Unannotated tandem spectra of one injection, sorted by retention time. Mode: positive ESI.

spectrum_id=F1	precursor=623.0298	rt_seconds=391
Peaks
274.932 ... 4
287.945 ... 4
289.942 ... 7
311.946 ... 3
331.952 ... 11
351.958 ... 7
352.945 ... 5
353.955 ... 4
373.963 ... 5
393.970 ... 21
395.967 ... 5
413.975 ... 13
415.971 ... 11
455.987 ... 21
457.980 ... 6
475.992 ... 23
477.988 ... 35
478.985 ... 5
540.005 ... 100
541.007 ... 11
558.016 ... 31
623.031 ... 93
$$$$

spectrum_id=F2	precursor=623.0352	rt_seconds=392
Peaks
269.932 ... 5
274.933 ... 4
287.948 ... 4
289.940 ... 7
290.926 ... 5
329.959 ... 4
331.951 ... 13
333.945 ... 4
351.959 ... 11
393.969 ... 22
413.975 ... 15
415.968 ... 16
455.986 ... 18
457.980 ... 6
475.993 ... 20
477.987 ... 37
478.986 ... 4
540.005 ... 100
541.007 ... 11
558.016 ... 34
559.019 ... 4
623.031 ... 96
$$$$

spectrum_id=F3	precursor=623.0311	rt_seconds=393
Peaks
274.931 ... 4
289.941 ... 7
290.927 ... 6
329.959 ... 6
331.952 ... 15
349.965 ... 5
351.959 ... 10
353.953 ... 5
373.960 ... 6
393.970 ... 26
395.961 ... 5
413.976 ... 17
415.971 ... 17
455.986 ... 22
457.983 ... 9
475.992 ... 24
477.989 ... 40
478.986 ... 5
540.006 ... 100
541.005 ... 13
558.014 ... 35
623.032 ... 88
$$$$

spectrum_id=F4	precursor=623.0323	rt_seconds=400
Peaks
269.934 ... 5
289.942 ... 10
291.939 ... 6
329.957 ... 5
331.953 ... 11
351.959 ... 7
373.963 ... 5
393.970 ... 25
413.976 ... 16
415.971 ... 13
455.986 ... 19
457.982 ... 6
475.993 ... 20
477.990 ... 39
478.986 ... 6
540.006 ... 100
541.009 ... 12
545.217 ... 7
547.235 ... 5
558.016 ... 30
607.252 ... 9
623.033 ... 90
$$$$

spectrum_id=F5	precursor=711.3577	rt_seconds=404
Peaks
131.083 ... 13
155.070 ... 15
179.102 ... 12
189.087 ... 19
189.123 ... 12
199.108 ... 14
217.119 ... 100
218.125 ... 24
235.130 ... 17
236.127 ... 10
277.142 ... 11
295.154 ... 13
337.151 ... 10
355.170 ... 12
365.154 ... 11
505.388 ... 11
651.278 ... 17
651.332 ... 12
707.501 ... 12
709.425 ... 11
709.475 ... 10
711.353 ... 53
$$$$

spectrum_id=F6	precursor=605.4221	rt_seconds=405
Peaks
95.083 ... 12
126.053 ... 13
155.013 ... 10
157.095 ... 11
161.126 ... 11
163.058 ... 7
188.083 ... 7
189.109 ... 7
202.979 ... 8
203.179 ... 7
243.130 ... 8
263.232 ... 9
304.162 ... 7
319.105 ... 7
345.195 ... 7
373.211 ... 7
375.173 ... 12
487.278 ... 7
518.256 ... 8
549.254 ... 10
603.412 ... 8
605.420 ... 100
$$$$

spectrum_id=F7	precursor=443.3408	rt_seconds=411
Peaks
105.068 ... 11
109.098 ... 10
119.083 ... 18
121.099 ... 9
133.100 ... 19
145.098 ... 10
147.116 ... 17
149.127 ... 10
157.100 ... 11
159.115 ... 8
165.086 ... 8
171.111 ... 7
173.130 ... 10
175.111 ... 17
175.145 ... 15
187.145 ... 9
199.147 ... 8
237.163 ... 8
285.180 ... 7
425.342 ... 17
426.349 ... 10
443.339 ... 100
$$$$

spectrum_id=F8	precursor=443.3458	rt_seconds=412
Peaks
95.084 ... 77
97.098 ... 50
121.098 ... 54
133.102 ... 66
135.043 ... 56
135.114 ... 93
145.100 ... 93
147.112 ... 54
149.130 ... 67
157.097 ... 54
159.116 ... 52
161.092 ... 68
165.093 ... 97
171.114 ... 70
191.108 ... 64
199.148 ... 100
211.146 ... 63
269.188 ... 72
287.198 ... 52
407.325 ... 55
408.336 ... 51
425.344 ... 68
$$$$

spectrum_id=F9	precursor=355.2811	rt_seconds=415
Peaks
107.080 ... 7
111.040 ... 7
117.070 ... 11
123.114 ... 8
133.102 ... 9
135.112 ... 7
149.134 ... 14
155.101 ... 5
159.118 ... 6
161.128 ... 5
164.105 ... 5
184.071 ... 5
189.123 ... 9
189.164 ... 7
207.140 ... 6
221.916 ... 6
235.146 ... 6
245.221 ... 6
263.241 ... 9
265.153 ... 5
353.211 ... 6
355.280 ... 100
$$$$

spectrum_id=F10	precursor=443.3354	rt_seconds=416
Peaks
105.066 ... 3
107.090 ... 3
115.071 ... 5
121.099 ... 6
125.130 ... 3
134.100 ... 4
135.116 ... 6
147.116 ... 4
149.130 ... 7
173.132 ... 8
175.148 ... 3
177.125 ... 6
179.141 ... 5
201.163 ... 6
203.175 ... 8
204.110 ... 4
205.154 ... 4
215.174 ... 3
229.191 ... 4
241.201 ... 6
317.249 ... 3
443.333 ... 100
$$$$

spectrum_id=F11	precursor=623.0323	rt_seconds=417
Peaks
269.935 ... 6
287.945 ... 6
289.941 ... 9
290.927 ... 5
291.939 ... 5
331.952 ... 12
333.951 ... 6
351.959 ... 10
353.956 ... 6
373.962 ... 5
393.969 ... 23
413.974 ... 15
415.973 ... 12
455.985 ... 25
457.983 ... 6
475.992 ... 28
477.989 ... 40
540.005 ... 100
541.010 ... 10
558.016 ... 33
607.252 ... 9
623.032 ... 92
$$$$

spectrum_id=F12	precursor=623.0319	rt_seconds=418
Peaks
287.944 ... 5
289.943 ... 7
290.926 ... 5
331.953 ... 11
333.951 ... 4
351.958 ... 8
353.957 ... 5
373.964 ... 5
393.969 ... 23
395.965 ... 4
413.976 ... 15
415.971 ... 14
455.986 ... 20
457.982 ... 6
475.993 ... 25
477.989 ... 42
478.989 ... 5
540.005 ... 100
541.010 ... 11
558.015 ... 34
607.254 ... 6
623.032 ... 88
$$$$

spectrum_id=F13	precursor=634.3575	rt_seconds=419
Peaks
147.114 ... 14
172.115 ... 11
177.162 ... 13
190.048 ... 21
199.151 ... 13
202.158 ... 14
214.159 ... 10
233.157 ... 24
260.163 ... 69
261.169 ... 21
269.182 ... 11
278.173 ... 47
279.180 ... 10
282.143 ... 12
320.188 ... 12
398.215 ... 10
402.182 ... 10
514.315 ... 20
515.321 ... 12
574.332 ... 32
575.330 ... 10
634.359 ... 100
$$$$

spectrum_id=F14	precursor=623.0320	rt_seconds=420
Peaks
331.952 ... 13
351.958 ... 10
393.969 ... 21
413.975 ... 14
415.973 ... 18
455.986 ... 22
465.227 ... 10
475.993 ... 25
477.988 ... 39
501.227 ... 16
503.242 ... 9
520.268 ... 11
530.254 ... 19
537.272 ... 9
540.006 ... 100
541.009 ... 13
546.247 ... 19
547.255 ... 19
558.014 ... 38
606.270 ... 62
607.273 ... 22
623.032 ... 98
$$$$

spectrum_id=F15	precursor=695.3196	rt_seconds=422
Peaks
123.112 ... 14
145.100 ... 6
147.122 ... 6
171.062 ... 7
193.075 ... 6
202.161 ... 10
211.101 ... 6
217.156 ... 6
229.127 ... 6
250.144 ... 6
260.084 ... 6
304.200 ... 6
355.093 ... 6
370.213 ... 6
420.850 ... 7
429.228 ... 6
596.464 ... 6
635.287 ... 100
636.291 ... 30
637.288 ... 10
692.439 ... 6
693.463 ... 7
$$$$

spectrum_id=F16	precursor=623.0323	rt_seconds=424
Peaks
287.944 ... 4
289.941 ... 9
290.928 ... 4
329.957 ... 4
331.954 ... 10
351.958 ... 6
353.953 ... 4
393.970 ... 20
413.976 ... 14
415.971 ... 13
455.986 ... 19
457.981 ... 5
475.995 ... 19
477.990 ... 35
478.984 ... 5
540.005 ... 100
541.009 ... 9
558.017 ... 34
623.032 ... 99
$$$$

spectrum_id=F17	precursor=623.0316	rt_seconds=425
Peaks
245.932 ... 4
289.942 ... 6
290.928 ... 5
309.948 ... 4
331.952 ... 11
333.949 ... 4
351.956 ... 10
373.962 ... 4
393.969 ... 19
413.977 ... 14
415.971 ... 13
455.986 ... 21
457.983 ... 6
475.994 ... 17
477.987 ... 37
478.986 ... 5
540.005 ... 100
541.009 ... 11
558.016 ... 34
559.018 ... 5
623.032 ... 96
$$$$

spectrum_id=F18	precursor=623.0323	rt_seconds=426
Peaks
269.936 ... 4
287.946 ... 5
289.941 ... 7
329.958 ... 4
331.952 ... 11
333.950 ... 5
351.958 ... 10
353.955 ... 6
373.960 ... 5
393.970 ... 23
395.967 ... 5
413.976 ... 14
415.973 ... 13
455.987 ... 22
457.978 ... 8
475.992 ... 25
477.988 ... 39
478.989 ... 6
540.004 ... 100
541.009 ... 12
558.016 ... 37
623.031 ... 94
$$$$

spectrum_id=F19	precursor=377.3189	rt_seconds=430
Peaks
107.082 ... 10
142.074 ... 12
143.081 ... 3
149.127 ... 15
155.084 ... 5
157.098 ... 100
158.104 ... 13
159.113 ... 55
160.118 ... 9
171.114 ... 5
185.130 ... 6
197.132 ... 6
199.146 ... 4
211.144 ... 7
225.161 ... 4
237.161 ... 3
251.178 ... 5
253.188 ... 4
377.317 ... 60
$$$$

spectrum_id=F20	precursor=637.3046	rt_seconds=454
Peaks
109.100 ... 6
467.203 ... 10
479.229 ... 12
493.261 ... 8
520.241 ... 8
523.237 ... 8
525.176 ... 15
537.250 ... 20
538.258 ... 10
547.247 ... 9
548.245 ... 7
551.264 ... 30
552.273 ... 100
553.287 ... 18
561.245 ... 20
562.247 ... 14
579.265 ... 13
581.243 ... 24
582.247 ... 7
607.257 ... 14
635.287 ... 27
637.300 ... 12
$$$$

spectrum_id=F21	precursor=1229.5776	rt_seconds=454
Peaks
593.275 ... 100
594.278 ... 33
595.277 ... 11
596.288 ... 3
639.281 ... 14
640.282 ... 3
$$$$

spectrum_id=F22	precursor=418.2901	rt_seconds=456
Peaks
95.083 ... 5
107.041 ... 5
111.079 ... 7
129.069 ... 5
131.081 ... 5
143.084 ... 8
155.082 ... 6
165.106 ... 4
168.096 ... 4
169.093 ... 4
173.990 ... 4
187.072 ... 6
205.192 ... 5
207.095 ... 5
227.179 ... 6
241.118 ... 5
287.281 ... 4
304.148 ... 12
306.167 ... 33
362.239 ... 6
371.241 ... 4
418.291 ... 100
$$$$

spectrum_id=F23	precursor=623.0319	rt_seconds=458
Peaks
269.937 ... 5
287.944 ... 5
289.941 ... 9
291.936 ... 5
329.955 ... 4
331.952 ... 14
351.958 ... 11
353.953 ... 7
373.963 ... 5
393.968 ... 24
395.964 ... 5
413.975 ... 15
415.970 ... 15
455.986 ... 20
457.982 ... 5
475.992 ... 24
477.988 ... 40
478.987 ... 7
540.005 ... 100
541.007 ... 11
558.017 ... 36
623.032 ... 96
$$$$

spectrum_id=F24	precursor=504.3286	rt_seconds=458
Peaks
146.101 ... 7
190.120 ... 23
191.028 ... 5
206.119 ... 6
208.126 ... 6
209.114 ... 8
216.097 ... 8
234.113 ... 6
236.125 ... 14
252.116 ... 8
253.118 ... 7
254.134 ... 18
261.148 ... 6
303.153 ... 6
305.174 ... 11
332.181 ... 8
388.250 ... 10
392.195 ... 19
444.310 ... 31
445.310 ... 9
501.307 ... 5
504.326 ... 100
$$$$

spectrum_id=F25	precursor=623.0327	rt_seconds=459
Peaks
269.936 ... 5
287.945 ... 5
289.943 ... 9
291.936 ... 5
329.957 ... 5
331.953 ... 13
351.960 ... 7
353.954 ... 7
393.968 ... 24
395.966 ... 5
413.972 ... 15
415.971 ... 15
455.986 ... 22
457.980 ... 6
475.993 ... 26
477.989 ... 45
478.992 ... 6
540.006 ... 100
541.009 ... 12
558.016 ... 39
621.273 ... 5
623.031 ... 83
$$$$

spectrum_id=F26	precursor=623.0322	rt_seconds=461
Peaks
269.933 ... 4
287.946 ... 5
289.940 ... 5
290.924 ... 4
329.956 ... 4
331.953 ... 11
351.958 ... 8
353.954 ... 5
373.961 ... 5
393.968 ... 18
413.976 ... 11
415.973 ... 14
455.987 ... 17
457.980 ... 5
475.993 ... 17
477.989 ... 36
478.987 ... 5
540.005 ... 90
541.007 ... 10
558.016 ... 37
559.018 ... 4
623.032 ... 100
$$$$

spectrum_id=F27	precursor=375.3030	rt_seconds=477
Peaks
157.099 ... 49
169.099 ... 13
181.098 ... 12
182.105 ... 11
183.115 ... 12
195.114 ... 34
196.119 ... 13
197.131 ... 21
207.115 ... 16
208.120 ... 19
209.130 ... 64
211.145 ... 31
221.129 ... 18
222.138 ... 21
223.146 ... 40
234.138 ... 23
235.146 ... 72
236.150 ... 24
249.161 ... 97
250.170 ... 100
251.176 ... 64
375.303 ... 92
$$$$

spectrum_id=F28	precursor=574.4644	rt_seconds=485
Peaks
125.059 ... 7
136.072 ... 15
137.059 ... 24
142.082 ... 19
154.084 ... 100
155.069 ... 27
172.094 ... 82
173.100 ... 11
187.073 ... 7
190.106 ... 57
191.109 ... 9
208.118 ... 9
229.156 ... 7
239.058 ... 7
377.236 ... 6
461.299 ... 12
520.435 ... 10
535.339 ... 25
538.442 ... 31
539.447 ... 27
556.460 ... 49
557.462 ... 25
$$$$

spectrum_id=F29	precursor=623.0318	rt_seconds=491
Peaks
269.934 ... 4
274.932 ... 4
287.947 ... 5
289.943 ... 7
290.925 ... 6
291.937 ... 6
329.959 ... 5
331.950 ... 10
351.957 ... 9
353.956 ... 5
393.971 ... 23
413.977 ... 13
415.970 ... 11
455.988 ... 20
457.980 ... 6
475.993 ... 23
477.988 ... 36
540.005 ... 100
541.009 ... 11
558.017 ... 34
559.026 ... 4
623.032 ... 88
$$$$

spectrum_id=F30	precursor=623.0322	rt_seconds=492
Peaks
287.946 ... 4
289.943 ... 8
291.938 ... 6
311.946 ... 5
329.956 ... 5
331.952 ... 12
351.958 ... 9
353.954 ... 4
373.964 ... 6
391.977 ... 5
393.969 ... 23
413.975 ... 14
415.971 ... 15
455.987 ... 20
457.980 ... 5
475.994 ... 21
477.987 ... 37
478.987 ... 5
540.005 ... 100
541.006 ... 11
558.016 ... 30
623.032 ... 82
$$$$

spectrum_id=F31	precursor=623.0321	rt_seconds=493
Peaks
269.935 ... 4
287.945 ... 4
289.943 ... 7
329.956 ... 4
331.953 ... 14
333.947 ... 6
351.960 ... 8
353.953 ... 5
373.963 ... 4
393.970 ... 27
395.969 ... 5
413.975 ... 19
415.972 ... 14
455.987 ... 19
457.982 ... 7
475.994 ... 22
477.989 ... 43
540.007 ... 100
541.010 ... 14
558.016 ... 30
559.022 ... 4
623.032 ... 94
$$$$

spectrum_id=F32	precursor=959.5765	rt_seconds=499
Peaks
121.099 ... 3
145.098 ... 2
157.099 ... 2
237.121 ... 2
334.238 ... 2
335.257 ... 6
336.262 ... 5
439.355 ... 6
440.356 ... 3
450.210 ... 2
457.364 ... 2
479.366 ... 2
519.308 ... 2
519.340 ... 2
521.355 ... 2
524.378 ... 2
561.389 ... 2
681.348 ... 12
682.354 ... 8
797.522 ... 2
957.620 ... 2
959.573 ... 100
$$$$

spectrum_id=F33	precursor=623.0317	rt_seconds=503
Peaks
269.936 ... 5
274.932 ... 4
289.941 ... 8
291.939 ... 4
309.949 ... 4
331.955 ... 10
351.958 ... 10
353.955 ... 4
393.970 ... 26
395.968 ... 5
413.977 ... 12
415.971 ... 15
455.987 ... 18
457.983 ... 9
475.994 ... 27
477.989 ... 39
478.987 ... 6
540.005 ... 92
541.010 ... 10
558.017 ... 35
621.305 ... 5
623.032 ... 100
$$$$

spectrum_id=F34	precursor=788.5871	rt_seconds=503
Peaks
109.100 ... 16
126.089 ... 16
138.089 ... 48
145.098 ... 9
166.120 ... 11
181.153 ... 9
184.070 ... 100
200.124 ... 10
210.111 ... 19
228.121 ... 68
229.128 ... 12
257.222 ... 13
274.251 ... 25
275.246 ... 14
278.244 ... 13
290.250 ... 11
291.252 ... 11
292.259 ... 19
300.288 ... 39
308.256 ... 24
464.375 ... 12
591.512 ... 9
$$$$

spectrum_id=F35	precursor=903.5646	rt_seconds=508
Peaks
427.354 ... 5
428.359 ... 3
503.240 ... 16
504.243 ... 4
521.252 ... 7
537.243 ... 28
538.253 ... 40
539.257 ... 12
565.241 ... 32
566.245 ... 15
567.246 ... 4
581.270 ... 11
606.244 ... 5
607.251 ... 19
608.256 ... 7
624.253 ... 9
625.262 ... 100
626.264 ... 34
627.268 ... 7
885.543 ... 16
886.552 ... 8
903.556 ... 57
$$$$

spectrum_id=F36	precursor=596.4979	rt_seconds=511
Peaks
138.087 ... 6
179.117 ... 15
197.128 ... 33
225.120 ... 100
243.131 ... 35
244.138 ... 9
292.218 ... 9
309.251 ... 30
310.249 ... 8
327.191 ... 10
337.247 ... 64
338.254 ... 13
355.258 ... 75
356.261 ... 16
394.319 ... 8
439.315 ... 31
440.324 ... 11
467.384 ... 58
468.384 ... 16
551.440 ... 50
552.447 ... 22
594.275 ... 12
$$$$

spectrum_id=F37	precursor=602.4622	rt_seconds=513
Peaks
95.080 ... 21
109.102 ... 16
133.097 ... 20
149.127 ... 21
177.084 ... 20
177.128 ... 16
179.028 ... 21
181.117 ... 17
197.084 ... 21
205.156 ... 23
207.138 ... 15
213.074 ... 18
221.039 ... 35
223.093 ... 23
236.171 ... 19
237.113 ... 16
240.056 ... 19
241.069 ... 47
247.246 ... 19
261.184 ... 20
269.174 ... 17
602.468 ... 100
$$$$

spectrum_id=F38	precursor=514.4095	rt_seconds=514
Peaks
97.062 ... 17
107.086 ... 18
109.098 ... 18
139.070 ... 22
147.116 ... 23
150.139 ... 18
151.070 ... 18
160.114 ... 18
167.033 ... 21
177.084 ... 19
185.077 ... 17
187.108 ... 20
201.166 ... 19
203.068 ... 27
239.049 ... 37
246.038 ... 44
256.255 ... 17
262.250 ... 20
337.241 ... 20
411.354 ... 23
469.369 ... 39
514.417 ... 100
$$$$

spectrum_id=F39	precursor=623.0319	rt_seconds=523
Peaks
289.943 ... 6
290.925 ... 5
291.940 ... 4
331.952 ... 10
333.947 ... 4
351.959 ... 9
393.970 ... 19
395.967 ... 3
413.976 ... 14
415.971 ... 12
455.987 ... 18
457.983 ... 7
475.993 ... 21
477.989 ... 41
478.989 ... 5
540.005 ... 94
541.009 ... 12
558.017 ... 29
559.016 ... 4
623.032 ... 100
$$$$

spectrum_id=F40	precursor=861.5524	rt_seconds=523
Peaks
149.056 ... 7
163.109 ... 11
219.173 ... 7
267.121 ... 6
415.174 ... 100
416.176 ... 22
471.237 ... 83
472.240 ... 24
527.300 ... 76
528.304 ... 24
563.227 ... 20
564.229 ... 5
581.237 ... 13
582.239 ... 4
583.363 ... 7
619.290 ... 13
620.294 ... 5
637.300 ... 5
675.353 ... 11
676.357 ... 5
731.415 ... 11
732.422 ... 6
$$$$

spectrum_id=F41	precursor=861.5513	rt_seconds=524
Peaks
149.059 ... 7
163.109 ... 13
219.172 ... 10
267.120 ... 6
415.173 ... 100
416.176 ... 25
471.236 ... 80
472.238 ... 22
473.241 ... 4
527.297 ... 66
528.301 ... 22
563.224 ... 19
581.235 ... 13
583.361 ... 4
619.290 ... 10
620.298 ... 4
637.294 ... 4
675.355 ... 11
676.354 ... 4
731.418 ... 9
732.419 ... 5
861.549 ... 9
$$$$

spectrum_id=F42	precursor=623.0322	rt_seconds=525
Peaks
204.973 ... 4
287.946 ... 5
289.943 ... 9
309.952 ... 4
331.952 ... 9
351.958 ... 8
353.956 ... 5
393.969 ... 22
395.965 ... 5
413.977 ... 19
415.971 ... 14
455.988 ... 18
457.981 ... 8
475.993 ... 22
477.988 ... 44
478.986 ... 5
540.006 ... 100
541.008 ... 12
558.017 ... 36
559.022 ... 5
623.031 ... 99
$$$$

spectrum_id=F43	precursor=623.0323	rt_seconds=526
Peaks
204.972 ... 5
269.931 ... 4
287.949 ... 5
289.943 ... 7
331.950 ... 13
333.948 ... 5
351.958 ... 7
353.955 ... 4
373.961 ... 5
393.969 ... 21
413.976 ... 12
415.973 ... 13
455.986 ... 16
457.984 ... 8
475.994 ... 26
477.985 ... 34
478.990 ... 4
540.005 ... 94
541.008 ... 11
558.017 ... 31
559.016 ... 6
623.032 ... 100
$$$$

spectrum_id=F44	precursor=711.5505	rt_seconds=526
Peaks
191.175 ... 4
210.078 ... 6
216.134 ... 7
234.144 ... 4
244.132 ... 12
251.089 ... 8
262.140 ... 17
276.265 ... 14
277.272 ... 5
280.152 ... 8
288.124 ... 5
290.136 ... 16
294.283 ... 4
308.149 ... 100
309.150 ... 16
326.157 ... 9
346.195 ... 4
364.206 ... 9
368.202 ... 4
382.217 ... 7
610.464 ... 11
711.551 ... 5
$$$$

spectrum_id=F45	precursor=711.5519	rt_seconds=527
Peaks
216.136 ... 5
234.147 ... 5
244.131 ... 5
251.092 ... 4
259.239 ... 10
262.141 ... 9
272.256 ... 14
276.266 ... 100
277.271 ... 24
280.152 ... 8
288.122 ... 4
290.138 ... 12
294.275 ... 10
308.148 ... 65
309.150 ... 9
326.158 ... 5
338.303 ... 5
368.314 ... 8
530.492 ... 12
531.495 ... 5
532.502 ... 8
711.552 ... 6
$$$$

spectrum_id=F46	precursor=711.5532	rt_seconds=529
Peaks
132.098 ... 7
216.137 ... 8
244.128 ... 18
259.240 ... 10
262.143 ... 21
263.122 ... 9
272.257 ... 11
276.267 ... 96
277.270 ... 15
280.151 ... 12
290.136 ... 23
306.131 ... 12
308.147 ... 100
309.151 ... 22
340.205 ... 7
364.208 ... 11
368.211 ... 9
368.319 ... 6
530.486 ... 10
532.510 ... 8
610.465 ... 13
711.548 ... 13
$$$$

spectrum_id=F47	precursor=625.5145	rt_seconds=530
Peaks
262.105 ... 3
264.122 ... 8
393.972 ... 4
475.993 ... 4
477.989 ... 6
540.006 ... 16
541.008 ... 5
558.018 ... 4
622.028 ... 100
623.032 ... 31
$$$$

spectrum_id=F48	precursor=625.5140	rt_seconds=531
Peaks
189.162 ... 4
217.158 ... 3
264.121 ... 5
393.971 ... 5
455.986 ... 4
475.993 ... 4
477.990 ... 7
540.007 ... 17
541.010 ... 5
558.018 ... 5
622.029 ... 100
623.032 ... 34
$$$$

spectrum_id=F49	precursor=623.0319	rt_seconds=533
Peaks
287.945 ... 6
289.942 ... 10
290.925 ... 5
291.936 ... 4
331.951 ... 14
333.950 ... 5
351.959 ... 10
353.952 ... 6
373.960 ... 5
393.969 ... 21
413.975 ... 14
415.971 ... 19
455.987 ... 18
457.982 ... 8
475.994 ... 20
477.989 ... 41
478.987 ... 4
540.005 ... 98
541.009 ... 14
558.016 ... 36
559.017 ... 5
623.033 ... 100
$$$$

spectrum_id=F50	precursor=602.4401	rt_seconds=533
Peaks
124.082 ... 9
135.115 ... 12
143.084 ... 15
173.132 ... 10
177.085 ... 100
177.124 ... 14
178.078 ... 8
193.120 ... 36
194.127 ... 10
209.083 ... 12
219.143 ... 10
237.076 ... 11
309.203 ... 25
323.220 ... 22
337.232 ... 14
376.173 ... 10
378.178 ... 13
488.301 ... 30
490.316 ... 23
555.432 ... 8
600.421 ... 71
602.432 ... 74
$$$$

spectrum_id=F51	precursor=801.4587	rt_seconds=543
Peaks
492.180 ... 4
521.307 ... 4
533.256 ... 42
534.259 ... 18
535.266 ... 5
592.269 ... 40
593.275 ... 100
594.282 ... 38
595.278 ... 7
799.541 ... 10
801.460 ... 59
$$$$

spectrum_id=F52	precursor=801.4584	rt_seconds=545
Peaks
133.099 ... 8
184.076 ... 7
247.094 ... 8
265.103 ... 6
283.120 ... 9
311.114 ... 8
363.186 ... 6
432.152 ... 21
454.158 ... 6
474.174 ... 6
492.178 ... 83
493.180 ... 23
520.237 ... 6
533.252 ... 55
534.259 ... 18
549.317 ... 6
592.272 ... 31
593.272 ... 100
594.293 ... 26
595.279 ... 12
799.533 ... 19
801.460 ... 56
$$$$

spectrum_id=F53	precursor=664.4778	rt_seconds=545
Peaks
234.142 ... 8
260.126 ... 7
278.138 ... 30
316.182 ... 7
324.138 ... 14
334.205 ... 15
338.160 ... 6
362.195 ... 6
380.203 ... 19
381.205 ... 5
398.220 ... 5
440.227 ... 27
441.226 ... 7
492.335 ... 12
496.296 ... 7
550.369 ... 6
552.352 ... 61
553.356 ... 20
554.359 ... 9
622.027 ... 10
662.491 ... 16
664.478 ... 100
$$$$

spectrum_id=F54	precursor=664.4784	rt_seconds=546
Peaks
216.139 ... 14
260.127 ... 10
263.153 ... 7
278.136 ... 37
318.200 ... 7
324.142 ... 10
334.194 ... 23
336.216 ... 7
380.201 ... 18
436.273 ... 7
438.248 ... 8
440.228 ... 26
446.341 ... 7
492.335 ... 17
493.340 ... 7
508.365 ... 10
550.376 ... 24
552.349 ... 63
553.355 ... 22
622.028 ... 12
662.503 ... 32
664.481 ... 100
$$$$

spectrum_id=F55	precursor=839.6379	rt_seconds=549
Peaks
107.048 ... 11
164.112 ... 11
274.148 ... 13
288.158 ... 15
320.156 ... 30
332.158 ... 11
334.169 ... 27
338.165 ... 31
344.152 ... 28
360.150 ... 18
362.162 ... 100
363.168 ... 12
378.162 ... 13
380.170 ... 78
381.169 ... 24
415.175 ... 12
418.227 ... 12
436.236 ... 40
563.231 ... 30
564.244 ... 12
619.296 ... 23
837.626 ... 12
$$$$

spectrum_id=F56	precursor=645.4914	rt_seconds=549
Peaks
177.087 ... 100
178.087 ... 8
193.118 ... 36
194.118 ... 4
265.170 ... 15
309.205 ... 15
310.204 ... 4
337.236 ... 22
338.241 ... 4
425.325 ... 3
469.348 ... 7
$$$$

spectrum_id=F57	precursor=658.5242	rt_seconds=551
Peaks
109.101 ... 5
149.054 ... 11
167.068 ... 5
169.045 ... 25
169.088 ... 7
179.031 ... 7
181.083 ... 5
189.159 ... 5
190.898 ... 6
195.063 ... 26
197.078 ... 18
198.083 ... 6
213.074 ... 6
217.196 ... 6
221.043 ... 51
223.058 ... 29
239.050 ... 11
241.069 ... 100
242.075 ... 18
295.110 ... 9
297.132 ... 32
313.124 ... 8
$$$$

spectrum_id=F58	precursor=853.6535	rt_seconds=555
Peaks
260.170 ... 5
271.154 ... 4
288.158 ... 16
306.168 ... 29
316.155 ... 12
332.146 ... 27
333.148 ... 7
334.164 ... 100
335.164 ... 22
336.173 ... 5
350.155 ... 9
352.172 ... 28
353.173 ... 5
429.071 ... 4
445.271 ... 4
463.284 ... 5
464.303 ... 12
491.359 ... 5
593.415 ... 6
677.477 ... 4
851.644 ... 5
853.651 ... 9
$$$$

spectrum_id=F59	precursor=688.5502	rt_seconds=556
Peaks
111.112 ... 12
139.070 ... 10
163.110 ... 15
177.118 ... 28
181.120 ... 100
183.138 ... 12
211.060 ... 12
257.091 ... 14
264.269 ... 11
273.190 ... 11
282.283 ... 12
299.061 ... 10
301.177 ... 100
302.179 ... 21
307.298 ... 12
317.109 ... 33
319.189 ... 30
329.208 ... 10
345.106 ... 36
357.071 ... 10
359.030 ... 10
377.132 ... 17
$$$$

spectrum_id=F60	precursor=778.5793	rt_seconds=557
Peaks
149.132 ... 1
161.090 ... 1
184.069 ... 1
335.254 ... 1
341.294 ... 1
348.292 ... 1
355.077 ... 1
496.324 ... 2
565.233 ... 1
598.511 ... 1
776.585 ... 1
778.574 ... 100
$$$$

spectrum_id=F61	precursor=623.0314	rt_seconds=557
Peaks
269.936 ... 7
289.938 ... 6
290.922 ... 6
291.935 ... 5
311.941 ... 5
331.951 ... 14
333.947 ... 5
351.954 ... 7
353.952 ... 7
391.968 ... 6
393.967 ... 29
413.974 ... 13
415.970 ... 17
455.981 ... 18
457.979 ... 10
475.990 ... 23
477.985 ... 36
540.002 ... 93
541.008 ... 10
558.013 ... 32
559.016 ... 5
623.031 ... 100
$$$$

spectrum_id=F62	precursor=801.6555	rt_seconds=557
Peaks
135.115 ... 3
247.238 ... 4
259.241 ... 15
260.244 ... 4
276.267 ... 100
277.268 ... 21
278.285 ... 4
294.276 ... 13
295.281 ... 4
300.289 ... 20
301.291 ... 9
378.331 ... 4
396.343 ... 17
397.356 ... 3
546.517 ... 5
558.525 ... 29
559.528 ... 14
560.539 ... 12
576.535 ... 15
577.534 ... 5
738.593 ... 8
739.592 ... 5
$$$$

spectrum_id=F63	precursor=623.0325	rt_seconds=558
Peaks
269.937 ... 6
287.945 ... 6
289.947 ... 6
291.938 ... 6
329.955 ... 6
331.953 ... 13
351.961 ... 12
353.949 ... 7
373.963 ... 5
393.969 ... 29
395.963 ... 5
413.978 ... 14
415.973 ... 13
455.988 ... 24
457.981 ... 9
475.993 ... 27
477.987 ... 45
540.004 ... 100
541.007 ... 11
558.015 ... 32
559.017 ... 5
623.031 ... 87
$$$$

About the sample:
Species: Atta texana
Instrument: maXis
Extract: dichloromethane-methanol (2:1)
Setting: fungus garden layer D
Material: fungus garden
Method: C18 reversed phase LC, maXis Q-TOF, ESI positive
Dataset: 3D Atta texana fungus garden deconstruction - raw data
